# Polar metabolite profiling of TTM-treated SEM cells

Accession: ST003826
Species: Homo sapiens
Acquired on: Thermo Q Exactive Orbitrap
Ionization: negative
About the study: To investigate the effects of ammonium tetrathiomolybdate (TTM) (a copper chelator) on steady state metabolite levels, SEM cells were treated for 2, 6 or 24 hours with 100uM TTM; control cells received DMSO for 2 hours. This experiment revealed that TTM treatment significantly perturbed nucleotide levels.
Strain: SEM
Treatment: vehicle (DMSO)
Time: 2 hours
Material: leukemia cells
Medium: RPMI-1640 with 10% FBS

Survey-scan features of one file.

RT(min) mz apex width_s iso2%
1.72 199.134 4.0e5 32 -
1.72 243.087 3.2e5 53 -
1.72 311.150 2.5e5 16 -
1.72 341.179 2.0e5 8 -
1.74 744.556 1.0e6 69 -
1.74 153.092 8.9e5 37 -
1.74 211.097 5.8e5 29 -
1.74 584.356 5.2e5 32 -
1.74 728.561 4.5e5 63 -
1.74 229.958 2.9e5 27 -
1.74 787.535 2.7e5 8 -
1.74 757.098 2.3e5 13 -
1.75 333.091 2.9e6 28 -
1.75 165.040 2.0e6 27 11
1.75 227.092 1.5e6 29 -
1.75 185.081 7.4e5 39 -
1.75 212.011 5.5e5 12 -
1.75 183.102 4.2e5 69 -
1.75 269.102 3.5e5 12 -
1.75 556.325 3.1e5 15 -
1.75 267.123 2.8e5 30 -
1.77 192.048 3.5e6 25 -
1.77 378.986 1.4e6 18 -
1.77 165.092 5.4e5 54 -
1.77 747.039 3.6e5 13 -
1.77 582.341 3.4e5 18 -
1.77 125.097 2.1e5 22 -
1.77 861.615 2.0e5 34 -
1.77 283.118 1.9e5 28 -
1.79 849.609 1.2e6 59 -
1.79 289.101 7.8e5 27 -
1.79 235.121 2.6e5 73 -
1.79 483.259 2.3e5 15 -
1.79 673.483 2.1e5 22 -
1.81 135.030 9.7e5 5 -
1.81 241.108 3.9e5 28 -
1.81 283.191 2.9e5 25 -
1.81 271.118 2.3e5 39 -
1.81 770.570 2.1e5 14 -
1.83 423.019 7.6e5 14 -
1.83 167.107 4.9e5 29 -
1.83 379.026 4.6e5 10 -
1.83 227.128 3.7e5 29 -
1.83 153.990 2.4e5 12 -
1.83 873.673 2.3e5 47 -
1.83 322.980 2.0e5 38 -
1.85 456.972 5.4e5 21 -
1.85 745.559 4.7e5 51 -
1.85 349.977 4.1e5 29 -
1.85 726.545 3.1e5 21 -
1.87 791.544 2.0e5 7 -
1.87 117.928 2.0e5 23 -
1.89 550.961 1.3e6 31 -
1.89 209.118 2.5e5 27 -
1.89 172.142 1.9e5 27 -
1.91 807.597 2.4e5 23 -
1.93 591.942 2.1e5 27 -
1.95 354.961 3.7e5 29 -
1.95 597.963 3.0e5 22 -
1.95 194.045 2.7e5 27 -
1.95 220.146 1.9e5 12 -
1.95 214.009 1.9e5 24 -
2.00 143.107 1.7e6 20 -
2.02 279.044 1.0e6 28 -
2.04 194.905 1.4e6 17 -
2.04 154.087 2.1e5 35 -
2.04 185.118 2.0e5 66 -
2.06 596.961 8.8e5 23 -
2.06 221.045 6.3e5 25 -
2.06 323.034 4.7e5 27 -
2.06 272.883 3.3e5 24 -
2.06 422.958 2.0e5 7 -
2.08 457.053 1.3e6 15 -
2.08 242.176 1.2e6 27 -
2.08 393.980 6.2e5 17 -
2.08 203.092 4.5e5 67 -
2.08 245.102 3.0e5 17 -
2.08 261.097 2.2e5 25 -
2.08 448.307 2.0e5 19 -
2.10 413.063 2.5e5 14 -
2.12 129.092 1.5e6 23 -
2.12 197.996 6.7e5 12 -
2.12 199.993 2.4e5 13 -
2.12 238.127 2.3e5 44 -
2.12 561.969 2.3e5 16 -
2.12 295.898 2.2e5 13 -
2.14 195.029 2.5e6 13 -
2.14 201.113 5.3e5 21 -
2.14 182.037 2.0e5 10 -
2.16 199.097 3.1e5 36 -
2.16 231.087 2.4e5 53 -
2.18 299.040 1.1e6 14 -
2.18 312.054 4.4e5 16 -
2.18 178.983 3.3e5 6 -
2.20 213.113 4.0e5 13 -
2.20 529.996 3.4e5 14 -
2.22 171.102 1.2e6 56 -
2.22 297.025 4.6e5 17 -
2.22 379.032 4.0e5 20 -
2.22 175.097 3.3e5 12 -
2.22 149.992 2.0e5 32 -
2.24 147.020 2.4e6 10 -
2.24 212.020 3.0e5 51 -
2.24 71.888 2.2e5 16 -
2.26 199.975 3.3e6 14 34
2.26 187.097 7.1e5 17 -
2.26 93.034 3.4e5 64 -
2.26 153.022 2.4e5 9 -
2.26 199.009 2.3e5 12 -
2.26 623.980 2.0e5 10 -
2.27 115.076 2.3e6 9 -
2.27 126.995 1.6e6 14 -
2.27 239.055 1.6e6 14 -
2.27 148.998 4.6e5 9 -
2.27 127.984 4.3e5 12 -
2.27 167.048 4.2e5 12 -
2.27 334.050 2.9e5 13 -
2.29 141.982 1.6e6 14 -
2.29 125.987 1.2e6 13 -
2.29 143.979 5.4e5 12 -
2.29 128.992 4.9e5 13 -
2.29 155.071 4.8e5 15 -
2.29 197.012 4.7e5 7 -
2.31 196.025 8.3e5 54 -
2.31 526.164 2.8e5 16 -
2.33 178.984 5.0e5 13 -
2.33 378.986 4.0e5 8 -
2.33 162.039 3.9e5 14 -
2.33 157.087 3.5e5 101 -
2.33 158.986 3.2e5 14 -
2.33 456.973 3.0e5 19 -
2.33 200.997 2.3e5 91 -
2.35 152.035 1.3e6 16 -
2.35 425.003 1.0e6 13 -
2.35 129.055 8.0e5 58 -
2.35 172.025 6.5e5 12 -
2.35 140.035 5.3e5 15 -
2.35 208.025 5.2e5 53 -
2.35 246.034 4.8e5 17 -
2.35 225.076 4.8e5 37 -
2.35 160.897 4.4e5 10 -
2.35 455.320 3.9e5 51 -
2.35 71.890 3.8e5 16 -
2.35 120.901 3.3e5 13 -
2.35 193.025 2.5e5 12 -
2.37 118.904 1.0e6 12 -
2.37 116.907 9.3e5 12 -
2.37 490.880 7.0e5 51 -
2.37 482.348 2.5e5 46 -
2.37 435.032 2.2e5 15 -
2.37 173.018 2.0e5 14 -
2.39 147.020 2.7e6 9 -
2.39 242.067 5.6e5 15 -
2.39 369.046 3.2e5 21 -
2.39 148.987 3.0e5 25 -
2.39 198.040 2.1e5 12 -
2.39 306.966 1.9e5 29 -
2.41 169.014 9.8e5 23 -
2.41 162.894 3.4e5 15 -
2.41 320.034 2.0e5 21 -
2.41 115.003 1.9e5 37 -
2.47 149.035 2.3e5 17 -
2.49 131.071 9.4e5 16 -
2.51 129.019 1.1e6 20 -
2.51 213.076 2.3e5 63 -
2.53 240.051 1.5e6 52 -
2.53 192.066 9.1e5 15 -
2.53 284.023 4.0e5 15 -
2.53 184.025 2.2e5 12 -
2.54 91.022 2.2e6 16 -
2.54 261.936 1.2e6 14 -
2.54 454.317 1.1e6 64 -
2.54 151.993 2.2e5 47 -
2.54 197.081 2.1e5 66 -
2.56 364.060 6.0e5 17 -
2.56 118.004 3.5e5 102 -
2.56 325.165 2.0e5 25 -
2.58 215.019 1.0e6 20 -
2.58 126.011 9.7e5 13 -
2.58 165.992 8.9e5 75 -
2.58 209.045 3.7e5 49 -
2.58 128.009 2.7e5 56 -
2.58 172.991 2.3e5 16 -
2.58 261.097 2.1e5 21 -
2.60 149.997 3.3e6 73 -
2.60 83.014 1.5e6 15 -
2.60 224.977 1.1e6 62 -
2.60 186.040 7.1e5 14 -
2.60 151.005 5.8e5 51 -
2.60 198.012 2.7e5 22 -
2.62 449.969 3.0e5 49 -
2.62 307.959 2.5e5 47 -
2.62 241.054 2.0e5 16 -
2.64 245.066 8.5e5 21 -
2.64 223.024 7.8e5 22 -
2.66 161.989 2.3e6 70 -
2.66 150.990 2.1e6 72 -
2.66 295.045 2.4e5 68 -
2.66 742.953 2.3e5 20 -
2.66 137.940 2.1e5 20 -
2.68 147.056 2.1e6 14 -
2.68 239.019 9.1e5 19 -
2.68 225.003 3.4e5 12 -
2.70 209.009 3.1e6 13 -
2.70 220.018 2.1e6 71 -
2.70 241.035 2.0e6 14 -
2.70 407.001 1.1e6 17 -
2.70 261.061 8.8e5 19 -
2.70 211.024 8.8e5 23 -
2.70 122.024 7.1e5 50 -
2.70 468.952 6.9e5 32 -
2.70 207.029 6.3e5 16 -
2.70 297.025 6.0e5 17 -
2.70 166.984 5.9e5 54 -
2.70 219.041 5.0e5 15 -
2.70 258.920 4.9e5 50 -
2.70 149.993 3.6e5 31 -
2.70 135.002 2.4e5 38 -
2.72 122.007 3.5e6 75 -
2.72 147.020 3.1e6 59 -
2.72 136.040 7.3e5 35 -
2.72 322.907 6.3e5 54 -
2.72 418.035 3.7e5 9 -
2.72 529.996 2.8e5 14 -
2.72 281.030 2.1e5 25 -
2.72 291.072 2.1e5 15 -
2.72 154.087 2.0e5 28 -
2.74 223.985 2.0e6 60 -
2.74 178.985 5.9e5 39 -
2.74 169.087 4.4e5 47 -
2.74 148.988 3.0e5 46 -
2.74 190.054 2.4e5 8 -
2.74 327.072 2.3e5 38 -
2.76 270.061 2.2e6 25 -
2.76 194.045 2.1e6 16 -
2.76 226.072 7.8e5 36 -
2.76 178.984 6.0e5 42 -
2.76 122.002 5.6e5 70 -
2.76 327.035 4.8e5 29 -
2.76 150.056 4.1e5 22 -
2.76 185.009 3.3e5 14 -
2.76 127.985 2.2e5 22 -
2.76 109.029 2.0e5 15 -
2.78 396.947 1.0e6 42 -
2.78 359.001 8.2e5 14 -
2.78 225.040 7.8e5 46 -
2.78 199.061 3.0e5 29 -
2.78 427.289 2.4e5 44 -
2.78 156.002 2.3e5 8 -
2.80 166.015 3.2e5 83 -
2.80 178.014 2.4e5 16 -
2.80 235.024 2.1e5 31 -
2.81 136.994 1.9e6 80 -
2.81 255.050 1.2e6 19 -
2.81 389.008 6.2e5 17 -
2.81 180.030 5.3e5 45 -
2.81 322.050 2.7e5 13 -
2.81 206.046 2.3e5 41 -
2.81 115.003 2.2e5 29 -
2.83 182.045 3.2e6 16 -
2.83 165.019 2.9e6 17 -
2.83 154.998 1.9e6 13 -
2.83 199.024 1.9e6 20 -
2.83 157.014 8.9e5 12 -
2.83 350.045 7.5e5 21 -
2.83 141.019 6.5e5 23 -
2.83 113.024 5.8e5 61 -
2.83 111.008 5.6e5 15 -
2.83 210.077 5.3e5 16 -
2.83 238.035 5.1e5 22 -
2.83 108.045 5.0e5 22 -
2.83 252.051 3.9e5 36 -
2.83 149.000 3.8e5 50 -
2.83 415.006 3.7e5 14 -
2.83 213.004 2.7e5 18 -
2.83 214.035 2.4e5 13 -
2.83 134.061 2.4e5 10 -
2.83 325.056 2.3e5 51 -
2.83 158.986 2.0e5 14 -
2.83 170.046 2.0e5 39 -
2.83 128.010 2.0e5 15 -
2.83 167.057 1.9e5 36 -
2.83 268.046 1.9e5 31 -
2.85 189.040 1.7e6 14 -
2.85 229.035 1.2e6 21 -
2.85 254.066 1.1e6 17 -
2.85 178.051 1.1e6 16 -
2.85 453.024 9.2e5 14 -
2.85 353.049 8.0e5 15 -
2.85 212.056 7.4e5 37 -
2.85 192.030 5.8e5 22 -
2.85 126.019 4.8e5 15 -
2.85 179.988 4.6e5 58 -
2.85 267.050 3.6e5 36 -
2.85 98.025 2.8e5 39 -
2.85 179.035 2.8e5 37 -
2.85 265.035 2.6e5 32 -
2.85 254.030 2.4e5 21 -
2.85 250.035 2.0e5 18 -
2.85 167.047 1.9e5 23 -
2.87 313.056 1.0e6 33 -
2.87 82.030 6.2e5 14 -
2.87 253.035 5.7e5 32 -
2.87 197.045 3.0e5 39 -
2.87 582.990 3.0e5 15 -
2.87 328.013 2.9e5 22 -
2.87 199.009 1.9e5 12 -
2.89 226.035 1.6e6 14 -
2.89 198.040 1.2e6 15 -
2.89 154.051 8.9e5 27 -
2.89 222.040 7.1e5 21 -
2.89 224.056 4.7e5 75 -
2.89 110.024 4.5e5 21 -
2.89 237.040 3.7e5 56 -
2.89 265.046 3.4e5 15 -
2.89 111.045 3.1e5 35 -
2.89 173.045 3.1e5 35 -
2.89 195.066 2.8e5 42 -
2.89 284.077 2.8e5 21 -
2.89 260.049 2.3e5 24 -
2.89 181.061 1.9e5 14 -
2.91 343.067 4.1e5 27 -
2.91 311.040 3.2e5 39 -
2.91 310.002 2.7e5 14 -
2.91 149.035 2.6e5 20 -
2.93 151.040 5.7e5 49 -
2.93 127.040 5.4e5 41 -
2.93 224.020 5.4e5 39 -
2.93 312.072 3.0e5 30 -
2.93 347.098 3.0e5 15 -
2.93 150.019 2.7e5 22 -
2.93 148.989 2.3e5 32 -
2.93 341.051 2.1e5 14 -
2.95 259.045 1.7e6 17 -
2.95 287.040 1.5e6 15 -
2.95 210.040 1.4e6 40 -
2.95 202.035 8.6e5 12 -
2.95 329.051 8.4e5 30 -
2.95 137.024 8.0e5 17 -
2.95 139.051 5.6e5 16 -
2.95 216.933 5.3e5 33 -
2.95 359.062 4.8e5 18 -
2.95 181.050 4.7e5 25 -
2.95 181.014 4.0e5 22 -
2.95 221.021 2.8e5 59 -
2.95 154.947 2.4e5 80 -
2.95 209.056 2.3e5 16 -
2.95 224.986 2.1e5 8 -
2.97 196.061 9.3e5 25 -
2.97 139.040 8.2e5 35 -
2.97 297.061 4.8e5 36 -
2.97 458.934 3.8e5 15 -
2.97 315.071 3.5e5 31 -
2.97 101.024 3.1e5 43 -
2.97 133.994 2.7e5 58 -
2.97 187.061 2.6e5 31 -
2.97 160.897 2.2e5 15 -
2.99 213.040 1.1e6 22 -
2.99 414.919 6.3e5 23 -
2.99 257.066 3.4e5 36 -
2.99 211.061 3.1e5 22 -
2.99 95.025 2.4e5 12 -
2.99 261.980 2.2e5 12 -
2.99 71.014 1.9e5 5 -
3.01 462.899 9.6e5 20 -
3.01 480.890 5.9e5 15 -
3.01 142.051 5.6e5 15 -
3.01 227.056 2.9e5 29 -
3.01 370.929 2.6e5 10 -
3.01 280.046 2.5e5 40 -
3.03 269.066 3.0e5 47 -
3.03 177.997 2.6e5 15 -
3.03 296.077 2.2e5 29 -
3.03 131.035 2.1e5 16 -
3.05 122.991 3.2e6 7 -
3.05 152.971 2.2e6 27 -
3.05 273.061 7.9e5 25 -
3.05 168.966 7.0e5 29 -
3.05 283.045 5.2e5 47 -
3.05 469.055 4.7e5 12 -
3.05 317.051 4.7e5 22 -
3.05 274.983 3.3e5 15 -
3.05 236.056 3.1e5 40 -
3.05 197.056 3.0e5 12 -
3.05 294.061 2.5e5 32 -
3.05 285.025 2.1e5 16 -
3.05 284.023 2.0e5 15 -
3.07 127.003 3.4e6 14 -
3.07 168.030 2.0e6 13 -
3.07 392.985 1.7e6 18 -
3.07 260.922 1.0e6 24 -
3.07 124.040 7.8e5 18 -
3.07 269.030 3.5e5 33 -
3.07 245.030 2.9e5 17 -
3.07 266.066 2.5e5 34 -
3.07 319.067 2.5e5 18 -
3.07 184.957 2.3e5 5 -
3.08 151.963 1.3e6 23 -
3.08 228.051 1.1e6 13 -
3.08 167.993 1.0e6 13 -
